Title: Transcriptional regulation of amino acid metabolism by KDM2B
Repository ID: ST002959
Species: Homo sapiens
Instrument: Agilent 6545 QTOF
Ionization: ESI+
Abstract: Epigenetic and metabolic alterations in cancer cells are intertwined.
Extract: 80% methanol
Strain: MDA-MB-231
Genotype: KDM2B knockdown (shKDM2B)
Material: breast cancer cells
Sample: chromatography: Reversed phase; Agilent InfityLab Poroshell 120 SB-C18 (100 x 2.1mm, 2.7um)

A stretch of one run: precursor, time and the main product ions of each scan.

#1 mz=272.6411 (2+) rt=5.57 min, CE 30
395.3600/51
381.2122/183
259.8735/125
258.9015/281
257.9059/78
230.9049/122
208.9083/55
203.8831/138
198.1241/70
166.0872/124
161.0968/159
147.0434/194
137.0797/102
136.0760/999
129.1025/564
120.0814/324
119.0495/261
91.0544/53
84.0813/435
71.9201/85
71.6939/52
60.0452/65

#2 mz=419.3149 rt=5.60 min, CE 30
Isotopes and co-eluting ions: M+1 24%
167.0332/31
150.0273/33
149.0232/880
86.1054/21
85.1018/585
72.0899/31
71.0864/999
57.0710/446

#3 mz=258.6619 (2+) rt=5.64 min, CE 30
370.2513/61
369.2465/393
351.2386/237
334.2145/134
306.2209/129
258.6623/270
250.6538/56
250.1502/121
240.1698/109
236.1611/80
235.6591/202
229.9296/58
195.1015/57
186.4955/39
166.0872/142
153.6127/61
121.0847/45
120.0811/999
114.0912/46
88.0771/42
84.0813/117
58.0660/63

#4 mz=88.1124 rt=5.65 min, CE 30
72.9988/69
72.0452/28
71.0692/25
70.0657/999
69.0707/27
68.0504/28
56.0502/33

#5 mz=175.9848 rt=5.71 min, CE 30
161.9688/54
161.0091/88
143.9588/27
133.9749/23
132.9671/60
131.0361/55
130.0326/896
117.9801/174
116.9716/89
115.9643/97
114.9571/196
89.0255/32
88.0222/999
86.0062/22
84.9605/30
74.9383/30

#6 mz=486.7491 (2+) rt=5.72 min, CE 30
708.4071/205
706.3918/268
678.4041/120
608.3285/191
607.3341/952
579.3386/168
470.2730/395
454.7557/125
354.2038/157
353.7058/316
339.7040/487
304.1678/230
290.1746/156
267.1013/275
249.0916/148
203.1039/263
201.0875/281
173.0923/383
102.0553/180
86.0970/169
72.0818/999
69.7177/398

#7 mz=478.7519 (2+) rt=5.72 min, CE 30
756.4071/94
707.4067/113
706.3907/268
678.4041/182
640.5792/94
608.3285/235
607.3361/771
579.3386/98
470.2722/251
353.6985/163
340.2048/103
339.7059/323
304.1678/154
290.6721/110
290.1746/244
251.1060/129
173.0920/164
120.0663/97
104.0533/711
72.0818/999
71.0863/171
70.0662/107

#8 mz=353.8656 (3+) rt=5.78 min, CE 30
618.3698/134
617.3501/125
608.9694/134
497.3278/290
473.7542/279
434.7635/145
434.2653/158
433.7589/567
377.7208/140
377.2131/205
366.2301/256
317.6998/490
303.7004/490
295.1894/141
249.1699/137
233.1271/399
167.9377/133
166.0872/362
136.0760/420
120.0810/999
110.0717/526
86.0968/586

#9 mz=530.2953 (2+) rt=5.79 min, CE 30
617.3638/484
530.2912/999
521.7778/124
504.2793/98
457.2588/415
456.7599/518
455.3081/128
448.2500/206
433.7593/108
426.1996/116
425.7493/94
425.2415/167
329.1501/110
314.8404/90
295.1894/102
261.1256/194
233.1271/318
184.8374/90
136.0760/107
132.1811/83
111.2523/98
86.0970/420

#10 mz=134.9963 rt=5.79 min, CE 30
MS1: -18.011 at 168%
107.0493/444
95.0503/160
91.0552/101
84.9604/999

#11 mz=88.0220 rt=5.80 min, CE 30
72.9986/68
70.0657/999
69.0707/68
68.0504/28
56.0502/25

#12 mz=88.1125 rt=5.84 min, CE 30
72.9988/70
72.0452/36
71.0692/23
70.0662/999
69.0707/29
56.0503/40

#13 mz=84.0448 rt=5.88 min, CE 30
84.0447/999
71.9525/7
63.9694/5
56.9656/8
56.0503/186
55.0553/27

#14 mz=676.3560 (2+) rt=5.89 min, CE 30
1139.6057/58
1138.5847/97
1026.5151/57
1025.5022/217
1008.4772/72
937.4666/44
936.4601/95
919.4366/75
918.4590/75
911.4767/71
823.3719/58
709.3379/59
581.2344/43
573.3284/48
524.2167/59
453.1870/48
327.2047/84
214.1182/619
186.1237/999
169.0975/90
141.1026/58
129.1025/97

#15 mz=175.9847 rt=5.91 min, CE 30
161.9691/73
161.0087/79
159.0130/22
143.9591/45
133.9749/25
132.9673/97
131.0360/56
130.0326/850
117.9801/228
116.9718/135
115.9645/147
114.9571/256
98.9612/20
94.0657/23
89.0254/38
88.0222/999
86.0062/22
84.9606/30
74.9384/38

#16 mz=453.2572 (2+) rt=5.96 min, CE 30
561.3079/71
414.2321/73
385.6054/67
345.2111/253
315.9828/64
227.1573/76
226.1537/414
219.1134/79
206.3713/68
191.1185/306
149.6742/67
136.0625/162
134.6318/58
129.1025/318
125.7508/62
121.0847/77
120.0812/999
90.0629/55
84.0813/128
74.0608/70
71.3914/97
65.2859/52

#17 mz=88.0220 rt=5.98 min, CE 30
72.9988/94
70.0662/999
69.0708/69
56.0503/52

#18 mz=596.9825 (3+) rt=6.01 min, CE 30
1249.6196/150
1248.6147/222
1119.5507/168
905.4258/205
788.4046/167
787.9009/239
739.3954/128
688.8636/174
648.3373/124
625.3113/133
624.8074/189
525.6082/190
230.1480/124
193.5369/106
187.1446/999
171.1133/152
153.8586/86
143.1174/132
136.0610/303
129.1025/221
125.9610/105

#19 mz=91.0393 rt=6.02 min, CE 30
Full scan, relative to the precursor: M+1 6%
77.0410/73
73.0462/98
72.0818/999
70.0657/63
63.0169/54
59.0309/150
55.9493/54

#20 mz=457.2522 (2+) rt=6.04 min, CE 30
691.7365/61
572.3013/172
554.2861/65
465.9306/59
443.2605/188
316.1693/89
315.1641/740
298.1408/157
240.1345/58
229.1183/71
226.1185/225
215.1385/66
211.1077/102
201.1223/463
183.1120/518
129.1022/268
102.0553/91
90.0556/67
86.0970/999
84.0447/69
72.0818/125
70.0657/154

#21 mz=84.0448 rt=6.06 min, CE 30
84.0448/999
71.9525/10
56.0503/211
55.0553/28

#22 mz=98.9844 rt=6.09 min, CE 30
98.9846/999
83.0862/16
80.9746/12
72.0452/9
71.0499/29
69.0342/8
65.0460/8
58.0295/8
55.0552/12
53.0394/12

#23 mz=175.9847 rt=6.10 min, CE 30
161.9710/49
161.0089/61
143.9590/35
133.9749/21
132.9672/79
131.0363/61
130.0326/846
117.9801/168
116.9718/85
115.9644/115
114.9571/205
94.0657/21
89.0256/30
88.0222/999
86.0069/23
84.9604/30
74.9384/28

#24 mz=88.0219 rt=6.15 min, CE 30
72.9988/85
70.0662/999
69.0707/58
56.0503/44

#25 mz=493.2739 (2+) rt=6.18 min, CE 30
727.3967/69
726.3980/275
607.3336/150
493.2732/914
484.2735/109
437.7364/83
437.2337/311
436.7302/999
428.2264/269
427.7318/480
379.7130/76
379.2222/128
321.6899/78
225.1253/78
215.1378/372
197.1280/186
149.6360/65
102.0553/80
86.0970/252
71.9039/71
71.3525/88
70.0662/168

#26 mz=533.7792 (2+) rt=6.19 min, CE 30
886.4528/121
753.4169/89
670.3814/77
613.3687/135
542.3268/220
443.2615/162
415.2655/111
344.1913/82
315.1639/125
296.1248/75
279.0951/187
262.0727/119
216.0994/125
212.1032/80
182.0818/263
165.0545/225
159.0758/95
136.0757/999
129.1025/123
87.0558/247
84.0811/411
74.0607/186

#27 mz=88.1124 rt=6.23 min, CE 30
72.9988/97
72.0452/41
71.0691/25
70.0657/999
69.0707/26
68.0504/23
56.0503/38

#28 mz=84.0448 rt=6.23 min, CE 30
84.0447/999
71.9525/9
56.9660/7
56.0503/214
55.0552/81
53.0028/7

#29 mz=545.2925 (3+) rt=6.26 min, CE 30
433.3569/999
307.2654/498
301.2506/465
298.1554/523
293.0366/494
250.8232/561
173.5031/437
170.0589/475
159.0910/727
132.1019/689
129.1025/859
125.1245/481
124.9535/558

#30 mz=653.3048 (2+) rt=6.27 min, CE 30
1158.5327/118
1044.5105/92
1043.5178/184
1016.5226/135
1015.5404/340
945.4468/392
944.4562/999
917.4708/106
916.4673/360
816.4070/103
815.4141/352
687.3787/100
686.3722/344
571.3425/106
263.0893/580
245.0763/283
217.0811/118
215.1018/133
185.0565/149
148.0600/355
130.0494/141
102.0552/272

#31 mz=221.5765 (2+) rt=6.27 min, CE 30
363.8420/31
313.1045/68
296.0958/81
295.0930/440
204.1374/37
193.1596/39
178.1214/74
177.1267/49
176.0562/80
161.0968/123
148.5533/91
148.0513/999
131.0540/33
130.0495/309
120.0451/111
102.0553/72
97.9871/30
95.0854/29
84.0449/204
70.5516/93
58.0660/53
57.0709/34

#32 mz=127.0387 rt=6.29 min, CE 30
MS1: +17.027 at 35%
127.0393/999
113.0192/51
109.0291/113
84.9605/102
84.0813/61
83.0862/106
82.0657/72
81.0707/104
71.0499/64

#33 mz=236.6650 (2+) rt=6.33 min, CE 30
360.2421/59
359.5686/25
359.2392/407
328.7370/31
288.2016/30
271.1758/43
246.1566/288
211.1193/81
209.7269/22
206.9603/24
191.1435/22
95.0863/25
87.1006/185
86.0970/999
70.7803/50
69.0707/90
59.8093/21

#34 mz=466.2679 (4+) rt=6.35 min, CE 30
1140.0801/82
1112.3379/81
795.4643/130
756.8018/76
708.4070/115
696.4015/148
695.8963/155
672.8906/150
631.8430/97
623.3288/96
581.8196/129
573.3284/88
539.6436/88
530.6385/165
491.2411/79
320.2066/76
177.1737/70
150.0256/99
147.1127/103
134.1648/89
130.0861/162
129.1030/999

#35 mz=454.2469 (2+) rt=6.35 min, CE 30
794.4062/66
631.3342/69
478.1955/67
461.1693/39
428.2113/30
407.1596/55
388.2546/34
317.2169/50
315.1318/231
278.1128/67
277.1552/36
249.1586/233
244.0931/175
242.1874/65
204.1344/160
137.0795/34
136.0759/491
129.1024/275
87.1004/52
86.0970/999
84.0813/62
69.0707/57

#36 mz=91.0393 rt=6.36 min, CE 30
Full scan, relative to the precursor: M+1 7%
82.8740/81
77.0410/115
73.0462/152
72.9379/87
72.0817/999
70.0657/99
59.0309/303

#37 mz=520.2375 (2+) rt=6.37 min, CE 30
750.3079/87
733.2745/141
722.3066/103
416.3511/73
353.1440/125
244.1296/66
223.9955/73
201.1227/121
178.0898/88
177.0861/830
164.9280/63
159.0758/65
151.1808/63
136.0758/460
129.1025/108
121.5320/60
96.6775/64
90.0556/112
86.0970/999
84.2072/71
84.0813/252
77.6610/59

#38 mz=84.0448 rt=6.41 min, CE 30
84.0447/999
71.9525/7
56.9656/9
56.0503/201
55.0553/32

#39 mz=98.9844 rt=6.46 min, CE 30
98.9846/999
83.0862/10
81.0700/11
71.0499/23
70.0657/14
69.0342/7
58.0295/8
55.0552/7

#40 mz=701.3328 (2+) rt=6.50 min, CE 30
1172.5205/143
1171.5554/490
1170.5251/952
1143.5199/198
1142.5486/551
1043.4733/208
1042.4897/400
986.4583/250
985.4702/687
870.4275/194
814.4152/285
813.4086/899
699.3917/163
698.3779/486
585.2972/999
270.1916/138
232.1284/415
215.1026/187
186.0879/250
173.0553/275
133.0603/990
101.0709/145

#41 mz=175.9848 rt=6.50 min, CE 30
161.9706/46
161.0084/69
143.9591/44
133.9749/21
132.9670/73
131.0360/46
130.0326/834
117.9799/186
116.9717/89
115.9643/122
114.9571/205
94.0657/22
90.0184/21
89.0255/32
88.0221/999
86.0069/29
84.9604/32
74.9384/21

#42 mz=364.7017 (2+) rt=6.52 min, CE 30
631.3522/205
614.3352/151
613.3391/437
542.3409/75
541.3491/218
498.3076/115
470.3109/125
316.1747/115
307.6694/53
307.1735/88
293.1746/72
284.1705/200
271.1801/117
240.6542/150
235.6593/104
231.0980/52
210.6343/62
152.0573/75
132.1033/55
120.0813/111
116.0709/999
70.0663/562

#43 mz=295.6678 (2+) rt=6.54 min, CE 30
477.2452/85
333.1912/47
281.9120/80
273.1560/52
268.9024/230
265.8677/44
254.8881/292
250.8941/228
236.8781/317
226.8945/82
219.8752/37
218.8676/81
208.8825/86
201.8660/81
186.1234/167
180.8881/45
173.1287/44
129.1023/851
87.1006/37
86.0970/999
84.0811/92
70.5471/81

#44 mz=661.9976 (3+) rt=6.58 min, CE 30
1898.5656/118
855.4258/115
567.2960/98
474.2336/132
448.2769/127
361.1516/168
335.1960/209
317.1848/156
286.3819/92
278.1124/100
276.1349/488
259.1083/294
248.1620/266
247.1086/95
242.0803/178
240.1345/177
216.1358/702
198.1240/151
186.1240/106
166.1054/105
165.1034/999
150.7620/91

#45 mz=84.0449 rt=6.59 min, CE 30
84.0455/999
71.9525/10
56.9656/7
56.0503/195
55.0553/37

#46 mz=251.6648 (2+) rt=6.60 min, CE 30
390.2431/51
389.2361/240
261.1456/58
242.1876/115
223.8938/29
217.1063/39
206.9800/28
206.1185/55
197.1648/50
191.1811/28
148.0600/119
130.0496/46
129.1025/668
102.0562/27
101.1075/51
98.9846/214
87.1006/38
86.0971/999
84.0813/294
83.0862/30
71.7048/35
69.0707/39

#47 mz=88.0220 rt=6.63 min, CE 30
72.9987/79
70.0657/999
69.0707/68
68.0504/25
56.0503/45

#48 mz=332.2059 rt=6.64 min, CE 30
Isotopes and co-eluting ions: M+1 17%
287.0818/490
238.8410/21
178.0718/47
177.0685/999
169.0871/69
140.1441/40
135.0834/60
131.0882/60
117.0737/112
107.0513/24
98.9846/58
97.0056/49
95.0160/51
93.0376/54
88.0763/55
86.0970/27
81.0707/26
77.0064/33
75.0265/50
71.0863/33
58.0660/59
57.0709/23

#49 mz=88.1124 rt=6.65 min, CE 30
72.9988/93
72.0452/34
70.0662/999
68.0504/24
60.0818/24
56.0506/41

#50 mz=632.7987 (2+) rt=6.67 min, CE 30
985.4599/304
957.4753/418
887.4070/359
886.4109/999
858.3998/301
757.3550/266
629.3085/761
550.7517/399
514.2726/331
493.2414/393
479.7491/477
479.2392/851
470.7279/436
443.7043/460
429.7094/343
280.1274/534
263.1011/578
246.0761/519
166.0867/446
120.0811/872
102.0553/266
88.0400/351

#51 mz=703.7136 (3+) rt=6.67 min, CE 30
1152.6327/280
1005.5674/314
793.4466/307
792.4496/814
760.4263/370
759.4114/999
732.4225/367
731.4105/980
691.4085/202
593.3417/182
592.3287/327
491.2823/176
470.2527/261
465.2635/192
460.2219/173
428.7395/223
414.7362/171
366.2101/256
363.1912/296
230.1508/367
199.1089/215
181.0959/210

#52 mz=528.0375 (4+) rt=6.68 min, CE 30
939.5116/277
906.4861/249
793.4466/350
792.4476/999
760.4283/255
759.4150/697
731.4135/550
691.4086/539
609.8253/488
593.3281/245
592.3262/808
491.2927/318
479.2589/567
470.7561/252
470.2498/734
465.2635/486
371.2057/316
366.2101/256
363.1912/636
230.1513/434
181.0983/282
173.1287/401

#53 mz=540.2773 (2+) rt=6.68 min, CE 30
952.4537/118
951.4596/354
881.4178/156
880.4011/274
765.3848/176
668.0007/82
658.5555/89
636.3409/257
579.3253/82
518.4478/79
466.2359/98
294.3878/82
203.9715/80
183.1121/82
152.3868/81
131.9580/82
129.1024/581
119.1174/74
84.0813/999
83.3245/74
79.8483/72

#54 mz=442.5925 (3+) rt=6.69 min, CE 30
599.3361/86
598.8381/237
598.3362/575
587.3156/70
586.3448/58
585.8334/67
585.3361/114
577.3203/47
576.8351/198
576.3217/124
563.3187/74
562.8096/200
550.3098/51
540.3339/54
474.2337/90
442.5985/999
428.7564/78
370.2309/70
338.2079/117
201.1199/47
175.1181/446
157.1338/172

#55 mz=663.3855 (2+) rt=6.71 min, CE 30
1152.6329/81
1151.6466/155
1134.6233/95
1053.6494/65
655.3809/344
654.8713/768
654.3789/999
646.3685/165
645.8733/415
645.3727/89
642.8764/66
642.3719/125
639.3813/76
633.8696/193
633.3720/239
624.8667/95
624.3633/117
585.8334/53
585.3361/92
576.8338/121
576.3361/177
175.1182/720

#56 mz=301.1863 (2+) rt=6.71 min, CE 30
489.2885/91
488.2815/452
417.2475/99
375.1988/225
340.1632/34
304.1628/65
288.2016/80
271.1758/56
228.1608/42
177.1133/32
157.1333/117
133.0866/50
117.0738/53
95.0169/39
89.0605/61
87.1006/52
86.0970/999
85.1018/66
77.0064/31
71.3754/49
71.0864/87
57.0709/77

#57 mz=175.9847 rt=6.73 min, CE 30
161.9691/60
161.0091/82
143.9590/47
133.9749/25
132.9674/90
131.0360/54
130.0326/837
117.9800/205
116.9718/98
115.9644/127
114.9571/223
89.0255/33
88.0222/999
86.0069/26
84.9605/45
74.9386/35

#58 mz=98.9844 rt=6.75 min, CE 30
98.9846/999
83.0862/11
81.0341/9
71.0499/31
70.0662/14
58.0295/11
55.0552/12

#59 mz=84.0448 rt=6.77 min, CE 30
84.0447/999
71.9525/10
68.0254/7
56.0503/208
55.0551/33

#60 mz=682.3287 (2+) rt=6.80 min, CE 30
1124.5055/32
1123.5228/95
1122.5220/166
1011.4438/58
1010.4355/214
1009.4319/602
923.3984/55
922.3886/138
906.4084/27
836.3665/76
835.3604/198
508.2226/42
355.2364/105
337.2244/128
327.2384/36
311.1692/36
278.1299/43
242.1511/78
197.1648/38
171.1133/46
130.1058/46
129.1023/999

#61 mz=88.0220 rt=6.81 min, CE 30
72.9988/96
70.0657/999
69.0707/64
56.0503/39

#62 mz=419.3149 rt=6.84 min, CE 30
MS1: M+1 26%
167.0332/38
150.0273/28
149.0232/847
85.1019/549
72.0899/26
71.0864/999
57.0710/385

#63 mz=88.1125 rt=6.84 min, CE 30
72.9988/89
72.0452/52
71.0692/26
70.0657/999
68.0504/23
56.0503/39
